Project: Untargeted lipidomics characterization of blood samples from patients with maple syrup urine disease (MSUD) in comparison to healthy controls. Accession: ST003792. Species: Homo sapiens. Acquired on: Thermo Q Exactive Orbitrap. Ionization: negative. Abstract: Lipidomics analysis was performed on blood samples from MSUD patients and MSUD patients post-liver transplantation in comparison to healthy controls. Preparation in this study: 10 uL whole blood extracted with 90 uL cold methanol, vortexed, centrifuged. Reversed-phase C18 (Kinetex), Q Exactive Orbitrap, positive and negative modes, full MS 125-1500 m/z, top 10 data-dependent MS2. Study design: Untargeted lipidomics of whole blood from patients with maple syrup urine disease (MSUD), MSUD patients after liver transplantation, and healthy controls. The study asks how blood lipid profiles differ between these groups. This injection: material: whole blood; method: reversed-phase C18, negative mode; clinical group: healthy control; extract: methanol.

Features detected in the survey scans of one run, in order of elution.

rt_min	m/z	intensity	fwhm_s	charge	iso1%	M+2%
0.06	262.120	1.1e4	4	-	-	-
0.06	253.120	8.7e3	3	-	-	-
0.06	276.147	8.4e3	7	-	-	-
0.07	172.087	7.8e3	3	-	-	-
0.08	225.088	7.7e3	5	-	-	-
0.09	138.074	1.2e4	5	-	-	-
0.09	303.146	1.1e4	8	-	-	-
0.10	132.065	1.1e4	5	-	-	-
0.10	131.081	1.0e4	4	-	-	-
0.10	204.940	8.3e3	4	-	-	-
0.11	237.099	1.1e4	3	-	-	-
0.11	211.098	9.0e3	7	-	-	-
0.12	204.088	9.1e3	3	-	-	-
0.12	218.113	8.8e3	3	-	-	-
0.12	288.182	1.1e4	2	-	-	-
0.12	255.247	1.0e4	2	-	-	-
0.12	187.072	9.0e3	4	-	-	-
0.12	184.062	9.0e3	3	-	-	-
0.12	226.145	8.5e3	2	-	-	-
0.13	167.070	1.1e4	2	-	-	-
0.13	241.145	7.6e3	5	-	-	-
0.13	148.076	7.6e3	2	-	-	-
0.14	253.120	1.1e4	3	-	-	-
0.14	164.090	8.7e3	5	-	-	-
0.14	201.088	8.4e3	4	-	-	-
0.14	153.030	6.9e3	2	-	-	-
0.14	184.117	8.7e3	6	-	-	-
0.14	225.186	8.6e3	4	-	-	-
0.14	302.162	8.2e3	3	-	-	-
0.15	208.950	1.0e4	7	-	-	-
0.15	274.157	8.8e3	6	-	-	-
0.15	248.104	8.0e3	3	-	-	-
0.16	255.247	1.1e4	2	-	-	-
0.22	127.050	2.4e5	4	-	-	-
0.24	129.055	2.5e5	7	-	-	-
0.24	478.931	1.9e5	7	-	-	-
0.26	566.842	2.7e5	5	-	-	-
0.26	186.017	2.5e5	5	-	-	-
0.26	482.974	2.5e5	6	-	-	-
0.26	486.835	2.5e5	5	-	-	-
0.26	402.834	2.3e5	4	-	-	-
0.26	568.838	2.3e5	6	-	-	-
0.26	340.864	2.0e5	6	-	-	-
0.26	366.015	1.9e5	5	-	-	-
0.26	564.976	1.2e5	6	-	-	-
0.26	467.961	1.1e5	7	-	-	-
0.28	428.857	2.6e5	6	-	-	-
0.28	381.989	2.3e5	5	-	-	-
0.28	512.877	2.1e5	5	-	-	-
0.28	610.856	1.7e5	5	-	-	-
0.28	127.000	1.5e5	7	-	-	-
0.28	592.862	1.4e5	5	-	-	-
0.28	594.882	1.3e5	6	-	-	-
0.28	558.936	1.3e5	5	-	-	-
0.28	430.874	1.1e5	6	-	-	-
0.28	708.834	1.1e5	5	-	-	-
0.28	332.878	9.6e4	5	-	-	-
0.28	483.934	9.0e4	6	-	-	-
0.30	754.841	2.7e5	5	-	-	-
0.30	746.852	2.6e5	5	-	-	-
0.30	886.815	2.5e5	6	-	-	-
0.30	728.797	2.4e5	4	-	-	-
0.30	510.860	2.4e5	6	-	-	-
0.30	474.884	2.3e5	4	-	-	-
0.30	376.906	2.3e5	5	-	-	-
0.30	1006.836	2.3e5	4	-	-	-
0.30	158.969	2.1e5	5	-	-	-
0.30	868.841	2.0e5	5	-	-	-
0.30	458.967	2.0e5	5	-	-	-
0.30	556.944	2.0e5	5	-	-	-
0.30	990.862	2.0e5	5	-	-	-
0.30	278.987	2.0e5	6	-	-	-
0.30	588.835	1.9e5	5	-	-	-
0.30	574.859	1.9e5	5	-	-	-
0.30	870.839	1.8e5	6	-	-	-
0.30	322.956	1.8e5	7	-	-	-
0.30	454.918	1.8e5	5	-	-	-
0.30	436.906	1.8e5	5	-	-	-
0.30	828.773	1.7e5	4	-	-	-
0.30	540.913	1.7e5	5	-	-	-
0.30	966.818	1.7e5	5	-	-	-
0.30	648.791	1.5e5	4	-	-	-
0.30	213.085	1.4e5	9	-	-	-
0.30	414.899	1.4e5	5	-	-	-
0.30	536.921	1.4e5	4	-	-	-
0.30	518.910	1.4e5	6	-	-	-
0.30	600.914	1.4e5	5	-	-	-
0.30	360.990	1.3e5	7	-	-	-
0.30	278.929	1.2e5	6	-	-	-
0.30	608.836	1.2e5	6	-	-	-
0.30	360.933	1.2e5	4	-	-	-
0.30	438.944	1.2e5	5	-	-	-
0.30	852.868	1.1e5	5	-	-	-
0.30	384.868	1.1e5	7	-	-	-
0.30	422.929	1.0e5	5	-	-	-
0.32	243.075	2.6e5	9	-	-	-
0.32	367.213	2.5e5	5	-	-	-
0.32	227.101	2.5e5	9	-	-	-
0.32	420.933	2.2e5	6	-	-	-
0.32	338.929	1.6e5	6	-	-	-
0.32	297.134	1.4e5	4	-	-	-
0.32	185.118	9.4e4	4	-	-	-
0.34	327.218	1.6e5	6	-	-	-
0.34	329.234	1.5e5	3	-	-	-
0.34	141.022	1.1e5	7	-	-	-
0.34	494.957	9.9e4	5	-	-	-
0.34	396.980	8.8e4	6	-	-	-
0.36	144.044	2.6e5	5	-	-	-
0.36	136.039	1.4e5	5	-	-	-
0.36	153.102	1.4e5	47	-	-	-
0.36	299.003	1.2e5	11	-	-	-
0.36	283.029	8.8e4	10	-	-	-
0.36	176.082	8.1e4	44	-	-	-
0.36	155.082	7.2e4	42	-	-	-
0.36	564.258	5.9e4	4	-	-	-
0.37	131.081	2.1e5	18	-	-	-
0.37	211.108	1.1e5	53	-	-	-
0.37	132.055	9.7e4	39	-	-	-
0.37	183.113	7.3e4	45	-	-	-
0.37	166.098	6.1e4	39	-	-	-
0.37	204.114	5.8e4	15	-	-	-
0.37	130.040	5.8e4	40	-	-	-
0.37	187.133	5.2e4	3	-	-	-
0.37	209.129	4.5e4	41	-	-	-
0.37	255.135	4.5e4	42	-	-	-
0.37	195.113	4.1e4	43	-	-	-
0.37	202.098	4.0e4	39	-	-	-
0.37	244.908	3.1e4	2	-	-	-
0.37	236.104	2.9e4	40	-	-	-
0.38	381.156	1.4e5	4	-	-	-
0.38	477.271	5.4e4	4	-	-	-
0.38	146.071	4.4e4	38	-	-	-
0.38	465.136	4.2e4	3	-	-	-
0.38	157.051	3.3e4	14	-	-	-
0.38	209.118	3.2e4	7	-	-	-
0.38	243.125	3.0e4	11	-	-	-
0.38	154.097	2.7e4	36	-	-	-
0.38	250.156	2.6e4	39	-	-	-
0.38	241.119	2.5e4	52	-	-	-
0.38	143.107	2.2e5	6	-	-	-
0.38	464.302	1.9e5	3	1	31	-
0.38	443.229	9.0e4	6	-	-	-
0.38	329.115	4.6e4	4	-	-	-
0.38	562.279	3.7e4	2	-	-	-
0.38	229.012	3.5e4	5	-	-	-
0.38	384.960	3.3e4	5	-	-	-
0.38	267.115	3.1e4	4	-	-	-
0.38	151.039	2.9e4	124	-	-	-
0.38	329.176	2.2e4	2	-	-	-
0.39	421.224	5.8e4	4	-	-	-
0.39	670.302	3.9e4	4	-	-	-
0.39	149.060	2.7e4	6	-	-	-
0.39	147.055	2.4e4	36	-	-	-
0.39	315.135	2.2e4	4	-	-	-
0.40	478.199	1.4e5	4	1	28	-
0.40	270.003	8.0e4	14	-	-	-
0.40	514.285	3.5e4	2	-	-	-
0.40	126.055	3.4e4	43	-	-	-
0.40	331.192	2.6e4	4	-	-	-
0.40	133.039	2.2e4	38	-	-	-
0.41	168.077	4.6e4	32	-	-	-
0.41	427.234	4.0e4	14	-	-	-
0.41	451.234	2.7e4	5	-	-	-
0.41	128.034	2.3e4	20	-	-	-
0.41	289.167	1.7e4	29	-	-	-
0.42	475.255	7.2e4	5	-	-	-
0.42	446.292	6.0e4	4	-	-	-
0.42	144.065	5.2e4	55	-	-	-
0.42	211.134	4.3e4	7	-	-	-
0.42	459.260	3.7e4	7	-	-	-
0.42	339.145	2.8e4	5	-	-	-
0.42	158.060	2.4e4	76	-	-	-
0.42	271.109	6.8e4	5	-	-	-
0.42	253.099	3.8e4	4	-	-	-
0.42	481.047	3.0e4	4	-	-	-
0.42	287.151	2.7e4	7	-	-	-
0.42	207.125	1.6e4	3	-	-	-
0.43	391.286	8.8e4	7	1	29	-
0.43	346.993	4.5e4	13	-	-	-
0.43	152.071	2.0e4	47	-	-	-
0.43	483.044	1.7e4	3	-	-	-
0.43	234.064	1.6e4	4	-	-	-
0.44	162.055	1.7e5	5	-	-	-
0.44	395.244	5.9e4	8	-	-	-
0.44	285.207	2.6e4	4	-	-	-
0.44	223.109	2.3e4	37	-	-	-
0.44	142.050	2.2e4	40	-	-	-
0.44	201.021	2.1e4	5	-	-	-
0.44	611.252	1.7e4	4	-	-	-
0.44	133.051	1.6e4	34	-	-	-
0.44	650.332	1.5e4	6	-	-	-
0.44	212.129	1.4e4	47	-	-	-
0.44	397.206	1.3e5	5	1	23	-
0.44	167.107	8.4e4	6	-	-	-
0.44	151.050	6.0e4	41	-	-	-
0.44	154.086	4.3e4	45	-	-	-
0.44	152.082	3.1e4	37	-	-	-
0.44	389.271	3.0e4	5	-	-	-
0.44	252.136	2.2e4	36	-	-	-
0.44	134.046	1.9e4	9	-	-	-
